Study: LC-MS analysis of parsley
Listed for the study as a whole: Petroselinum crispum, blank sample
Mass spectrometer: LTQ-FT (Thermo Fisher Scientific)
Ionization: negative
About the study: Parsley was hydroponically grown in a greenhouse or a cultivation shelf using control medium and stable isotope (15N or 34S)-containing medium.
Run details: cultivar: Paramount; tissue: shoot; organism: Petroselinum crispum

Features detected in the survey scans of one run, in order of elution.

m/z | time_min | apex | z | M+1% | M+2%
489.1840 | 27.29 | 1.1e4 | - | - | -
429.1630 | 27.34 | 3.0e4 | - | - | -
383.1557 | 27.34 | 2.5e4 | - | - | -
459.1724 | 27.34 | 1.1e4 | - | - | -
391.1610 | 27.40 | 4.0e4 | 1 | 17 | -
795.2371 | 27.40 | 1.6e4 | 1 | 20 | -
659.2762 | 27.46 | 7.5e4 | 1 | 35 | 7
591.2129 | 27.46 | 4.5e4 | 1 | 24 | -
691.2670 | 27.46 | 3.3e4 | 1 | 30 | -
575.2182 | 27.46 | 1.9e4 | 1 | 20 | -
627.1566 | 27.46 | 1.9e4 | 1 | 21 | -
611.2188 | 27.46 | 1.0e4 | - | - | -
475.1472 | 27.51 | 3.2e4 | 1 | 23 | -
341.0929 | 27.51 | 1.1e4 | - | - | -
559.2251 | 27.51 | 1.0e4 | - | - | -
397.1350 | 27.55 | 6.2e4 | 1 | 16 | 14
287.0566 | 27.55 | 2.8e4 | - | - | -
235.0957 | 27.55 | 1.5e4 | - | - | -
761.3078 | 27.55 | 1.2e4 | - | - | -
567.1054 | 27.55 | 1.1e4 | - | - | -
511.2028 | 27.60 | 5.3e4 | 1 | 23 | -
237.0441 | 27.81 | 9.3e4 | 1 | 7 | -
349.0729 | 27.81 | 7.1e4 | 1 | 14 | -
713.2441 | 27.81 | 5.6e4 | 1 | 30 | -
507.1718 | 27.81 | 4.8e4 | 1 | 21 | 6
601.2176 | 27.81 | 4.3e4 | 1 | 27 | 12
351.1431 | 27.81 | 4.0e4 | 1 | 17 | -
553.1774 | 27.81 | 3.2e4 | 1 | 17 | -
951.2996 | 27.81 | 1.3e4 | - | - | -
795.2768 | 27.81 | 1.2e4 | - | - | -
681.1729 | 27.88 | 8.8e4 | 1 | 36 | 17
793.2033 | 27.88 | 2.8e4 | 1 | 36 | -
745.2306 | 27.88 | 2.5e4 | 1 | 34 | -
633.2076 | 27.88 | 2.5e4 | 1 | 28 | -
381.1769 | 27.88 | 2.3e4 | - | - | -
441.1614 | 27.93 | 1.2e5 | 1 | 18 | 7
839.2843 | 27.93 | 6.8e4 | 1 | 39 | 18
429.1070 | 27.93 | 3.4e4 | 1 | 19 | -
279.1088 | 27.93 | 3.2e4 | - | - | -
709.2599 | 27.93 | 1.9e4 | 1 | 31 | -
369.0961 | 27.93 | 1.5e4 | - | - | -
723.2335 | 27.93 | 1.5e4 | - | - | -
395.1560 | 27.97 | 1.0e5 | 1 | 18 | -
773.3438 | 27.97 | 3.4e4 | 1 | 37 | 19
643.2810 | 27.97 | 2.4e4 | 1 | 32 | -
345.0832 | 27.97 | 1.7e4 | - | - | -
609.1076 | 27.97 | 1.2e4 | - | - | -
481.0507 | 28.01 | 1.4e4 | - | - | -
451.1463 | 28.01 | 1.4e4 | - | - | -
327.1299 | 28.06 | 7.7e4 | 1 | 14 | -
391.1609 | 28.06 | 4.8e4 | 1 | 22 | -
361.1144 | 28.06 | 4.6e4 | 1 | 16 | -
297.0981 | 28.06 | 2.3e4 | 1 | 13 | -
759.2367 | 28.06 | 2.0e4 | 1 | 41 | -
341.1452 | 28.06 | 1.4e4 | - | - | -
315.1085 | 28.06 | 1.3e4 | - | - | -
887.2511 | 28.19 | 1.5e5 | 1 | 43 | 21
681.1726 | 28.19 | 1.1e5 | 1 | 30 | 13
891.2777 | 28.19 | 7.6e4 | 1 | 45 | 19
805.2781 | 28.19 | 6.2e4 | - | - | -
819.2576 | 28.19 | 3.2e4 | 1 | 34 | -
685.2015 | 28.19 | 2.8e4 | - | - | -
425.1660 | 28.19 | 2.6e4 | - | - | -
557.2075 | 28.19 | 1.6e4 | 1 | 24 | -
599.2012 | 28.19 | 1.5e4 | - | - | -
823.2946 | 28.19 | 1.3e4 | - | - | -
961.2855 | 28.19 | 1.3e4 | - | - | -
707.2439 | 28.19 | 1.3e4 | - | - | -
527.0824 | 28.19 | 1.2e4 | - | - | -
925.2041 | 28.19 | 1.1e4 | - | - | -
939.3429 | 28.19 | 1.1e4 | - | - | -
709.2579 | 28.28 | 1.9e4 | - | - | -
649.2176 | 28.28 | 1.1e4 | - | - | -
311.1349 | 28.35 | 5.4e4 | 1 | 13 | -
335.1347 | 28.35 | 3.1e4 | - | - | -
627.1556 | 28.35 | 1.8e4 | - | - | -
411.1882 | 28.43 | 5.2e4 | 1 | 21 | -
463.1131 | 28.43 | 2.0e4 | - | - | -
539.0689 | 28.43 | 1.6e4 | 1 | 21 | -
547.1430 | 28.43 | 1.3e4 | - | - | -
517.1591 | 28.49 | 1.4e5 | 1 | 25 | 8
403.1244 | 28.49 | 1.5e4 | - | - | -
483.1273 | 28.49 | 1.3e4 | - | - | -
361.1503 | 28.55 | 1.0e5 | 1 | 18 | -
479.1765 | 28.55 | 5.2e4 | - | - | -
535.1663 | 28.55 | 2.7e4 | 1 | 21 | -
513.1829 | 28.55 | 1.6e4 | 1 | 25 | -
421.1350 | 28.62 | 9.4e4 | 1 | 20 | -
461.1294 | 28.62 | 5.1e4 | 1 | 25 | -
375.1295 | 28.62 | 2.4e4 | 1 | 15 | -
327.1086 | 28.62 | 2.3e4 | - | - | -
435.1519 | 28.62 | 1.5e4 | - | - | -
487.1683 | 28.62 | 1.4e4 | 1 | 21 | -
381.1397 | 28.62 | 1.4e4 | - | - | -
499.2012 | 28.62 | 1.4e4 | - | - | -
303.0722 | 28.62 | 1.1e4 | - | - | -
481.1924 | 28.68 | 1.0e5 | 1 | 25 | -
773.3458 | 28.68 | 3.4e4 | 1 | 36 | 13
785.3071 | 28.68 | 1.3e4 | - | - | -
575.1647 | 28.68 | 1.3e4 | - | - | -
